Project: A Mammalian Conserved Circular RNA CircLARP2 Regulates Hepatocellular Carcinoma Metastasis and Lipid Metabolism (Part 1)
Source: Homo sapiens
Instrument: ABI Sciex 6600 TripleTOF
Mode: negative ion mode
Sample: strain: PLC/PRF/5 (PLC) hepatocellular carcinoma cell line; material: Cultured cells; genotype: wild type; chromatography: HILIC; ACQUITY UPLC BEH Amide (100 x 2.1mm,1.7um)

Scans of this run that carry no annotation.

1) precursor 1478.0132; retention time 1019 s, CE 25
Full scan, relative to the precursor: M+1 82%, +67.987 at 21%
78.958/0.07 152.996/0.16 253.218/0.02 279.234/0.04 281.249/1.00 282.254/0.03 417.243/0.18 593.227/0.03
857.473/0.22 1478.005/0.20

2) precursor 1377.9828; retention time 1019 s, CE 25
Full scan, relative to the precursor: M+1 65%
78.958/0.29 96.969/0.05 152.995/0.49 255.234/1.00 256.238/0.05 281.249/0.26 282.253/0.05 391.227/0.30
409.237/0.14 491.431/0.04 647.467/0.18 673.485/0.15 1377.973/0.13

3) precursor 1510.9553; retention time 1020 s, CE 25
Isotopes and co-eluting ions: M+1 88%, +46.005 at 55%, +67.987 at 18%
79.671/0.33 90.774/0.29 96.058/0.29 96.127/0.27 97.160/0.31 144.343/0.28 255.234/0.71 281.249/1.00
301.948/0.66 1377.684/0.34 1411.447/0.45 1426.987/0.37

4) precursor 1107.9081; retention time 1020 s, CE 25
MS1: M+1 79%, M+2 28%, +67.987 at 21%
265.206/0.23 267.234/0.22 281.250/0.25 301.950/0.34 721.531/0.26 1047.891/1.00

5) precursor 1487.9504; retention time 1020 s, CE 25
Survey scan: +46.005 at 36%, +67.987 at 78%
95.953/0.47 281.252/0.61 418.978/0.56 429.310/0.48 436.997/1.00 809.207/0.50 893.417/0.81

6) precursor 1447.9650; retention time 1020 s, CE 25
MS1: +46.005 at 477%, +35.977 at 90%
217.856/0.61 253.219/1.00 279.235/0.72 281.251/0.82 358.294/0.39 420.897/0.40 704.610/0.45 1140.105/0.44
1350.517/0.47

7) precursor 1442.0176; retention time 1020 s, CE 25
78.958/0.33 96.969/0.04 152.995/0.51 253.218/0.12 255.233/0.15 267.234/0.30 269.250/0.07 279.234/0.12
281.250/1.00 295.267/0.06 301.902/0.06 391.227/0.05 403.225/0.11 415.227/0.04 417.243/0.22 421.236/0.05
435.252/0.09 685.485/0.14 687.502/0.05 697.486/0.03 699.498/0.11 1442.011/0.12

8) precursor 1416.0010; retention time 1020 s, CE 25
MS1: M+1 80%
78.958/0.49 152.995/0.82 241.217/0.07 253.217/0.32 255.234/0.57 267.234/0.43 269.250/0.19 281.249/1.00
295.265/0.08 301.902/0.16 389.212/0.13 391.228/0.18 403.226/0.14 405.241/0.09 409.237/0.08 417.243/0.19
435.256/0.07 671.464/0.12 673.483/0.16 685.483/0.16 687.497/0.11 1416.001/0.20

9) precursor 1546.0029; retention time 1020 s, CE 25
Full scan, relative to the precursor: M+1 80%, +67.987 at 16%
75.431/0.07 83.031/0.07 108.666/0.08 144.349/0.07 152.996/0.14 227.174/0.09 241.904/0.08 281.249/1.00
383.241/0.09 386.733/0.08 417.245/0.14 781.810/0.09 811.037/0.10 857.480/0.27 912.169/0.10 1478.011/0.25

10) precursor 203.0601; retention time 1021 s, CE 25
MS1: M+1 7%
99.925/0.04 114.938/0.18 115.921/0.04 116.939/0.04 118.966/0.10 156.999/0.04 160.893/0.11 161.013/1.00
203.060/0.28

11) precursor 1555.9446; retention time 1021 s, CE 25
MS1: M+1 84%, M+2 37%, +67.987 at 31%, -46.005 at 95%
89.702/0.61 215.144/0.79 215.164/1.00 327.488/0.61 408.493/0.68 412.934/0.75 418.707/0.73

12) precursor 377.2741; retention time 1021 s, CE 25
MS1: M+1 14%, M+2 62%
116.896/1.00 117.133/0.86 132.960/0.92 252.795/0.86

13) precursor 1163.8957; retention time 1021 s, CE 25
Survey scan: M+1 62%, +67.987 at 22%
95.936/0.10 112.985/1.00 301.950/0.37 332.834/0.14 347.683/0.11 382.324/0.13

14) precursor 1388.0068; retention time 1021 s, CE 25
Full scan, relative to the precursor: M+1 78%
78.958/0.75 152.996/1.00 247.298/0.31 253.217/0.64 255.234/0.43 279.955/0.32 281.250/0.85 288.778/0.28
377.249/0.94

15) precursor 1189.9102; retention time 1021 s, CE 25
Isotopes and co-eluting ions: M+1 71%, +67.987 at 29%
112.985/1.00 150.946/0.10 217.847/0.15 217.911/0.09 317.813/0.13 333.036/0.11 448.267/0.11

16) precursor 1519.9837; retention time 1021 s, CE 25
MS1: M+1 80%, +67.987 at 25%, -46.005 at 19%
118.091/0.09 152.996/0.23 255.233/0.51 281.249/1.00 301.898/0.21 391.228/0.10 417.240/0.16 491.993/0.10
560.657/0.10 831.455/0.15 1001.448/0.11 1452.004/0.48

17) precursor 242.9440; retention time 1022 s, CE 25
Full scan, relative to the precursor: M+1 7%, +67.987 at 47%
146.961/0.23 174.956/1.00

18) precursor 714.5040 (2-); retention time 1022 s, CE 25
111.550/0.02 116.022/0.02 152.996/0.11 192.373/0.02 200.187/0.02 215.603/0.03 253.219/0.06 255.233/0.22
281.249/1.00 282.254/0.10 283.268/0.04 391.228/0.09 394.858/0.03 417.243/0.12 582.382/0.04 714.505/0.05

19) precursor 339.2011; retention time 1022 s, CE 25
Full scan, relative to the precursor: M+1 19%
82.996/0.04 119.152/0.03 159.995/0.03 256.997/0.04 339.200/1.00

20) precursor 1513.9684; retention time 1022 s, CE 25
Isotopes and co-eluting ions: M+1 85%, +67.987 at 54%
76.531/0.58 85.877/0.49 95.812/0.56 174.413/0.55 281.248/0.64 309.020/0.53 344.948/1.00 436.994/0.72
893.428/0.86 909.443/0.66 1374.049/0.66 1387.880/0.65 1446.483/0.76

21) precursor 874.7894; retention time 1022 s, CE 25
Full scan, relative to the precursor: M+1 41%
84.900/0.46 87.967/0.42 149.959/0.38 214.910/1.00 283.266/0.96 326.667/0.47 665.229/0.50 667.406/0.51

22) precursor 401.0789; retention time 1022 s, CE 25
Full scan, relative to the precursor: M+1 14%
110.905/0.28 197.973/0.29 313.101/0.37 331.112/1.00 357.089/0.60

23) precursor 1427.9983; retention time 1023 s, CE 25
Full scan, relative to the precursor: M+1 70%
78.958/0.30 96.969/0.04 152.995/0.51 253.218/0.33 255.234/0.33 256.238/0.10 279.233/0.16 281.250/1.00
282.252/0.08 283.260/0.03 389.212/0.16 391.225/0.09 407.222/0.05 415.227/0.05 417.243/0.27 435.253/0.07
671.467/0.12 697.486/0.06 699.503/0.13 832.459/0.05 833.464/0.05 1427.996/0.26

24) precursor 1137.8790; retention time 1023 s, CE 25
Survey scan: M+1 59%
112.985/1.00 136.905/0.14 205.009/0.12 409.485/0.13 429.435/0.14 540.528/0.13

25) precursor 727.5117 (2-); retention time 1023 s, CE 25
152.995/0.08 281.250/1.00 282.253/0.10 417.242/0.17 418.247/0.02 595.389/0.02 727.519/0.04

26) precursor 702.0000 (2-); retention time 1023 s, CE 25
75.604/0.03 76.126/0.03 79.634/0.03 86.343/0.03 111.120/0.03 112.141/0.03 124.869/0.03 152.995/0.15
216.103/0.03 216.122/0.04 233.285/0.03 253.216/0.03 255.234/0.69 255.262/0.05 256.237/0.18 281.250/1.00
282.253/0.32 391.226/0.15 392.234/0.08 417.244/0.05 980.725/0.03

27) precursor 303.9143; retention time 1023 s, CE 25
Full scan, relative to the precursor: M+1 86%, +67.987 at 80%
124.714/0.60 203.492/0.56 231.263/0.61 234.474/0.56 235.925/1.00

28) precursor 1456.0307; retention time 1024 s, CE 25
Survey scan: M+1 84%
78.958/0.18 96.969/0.02 152.995/0.31 279.234/0.03 281.250/1.00 282.253/0.02 283.265/0.03 417.243/0.28
435.254/0.10 699.500/0.22 755.529/0.02 835.488/0.02 1456.033/0.08

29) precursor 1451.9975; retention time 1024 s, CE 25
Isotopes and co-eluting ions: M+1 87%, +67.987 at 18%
78.958/0.11 152.995/0.25 253.217/0.10 254.944/0.04 255.234/0.34 255.262/0.03 279.233/0.10 281.250/1.00
282.253/0.03 283.266/0.06 391.228/0.09 415.227/0.02 417.243/0.15 697.487/0.03 829.441/0.02 831.463/0.15
857.473/0.14 859.497/0.02 1451.997/0.35

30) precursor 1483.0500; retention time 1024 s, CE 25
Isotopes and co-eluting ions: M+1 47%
78.958/0.38 90.063/0.08 119.891/0.08 152.995/0.68 210.265/0.08 279.234/0.34 281.250/1.00 282.254/0.29
283.260/0.08 307.265/0.12 309.283/0.33 310.287/0.09 415.225/0.18 417.242/0.25 435.253/0.08 436.259/0.08
654.420/0.07 692.651/0.09 700.506/0.09 1451.663/0.07 1469.918/0.08 1483.055/0.13
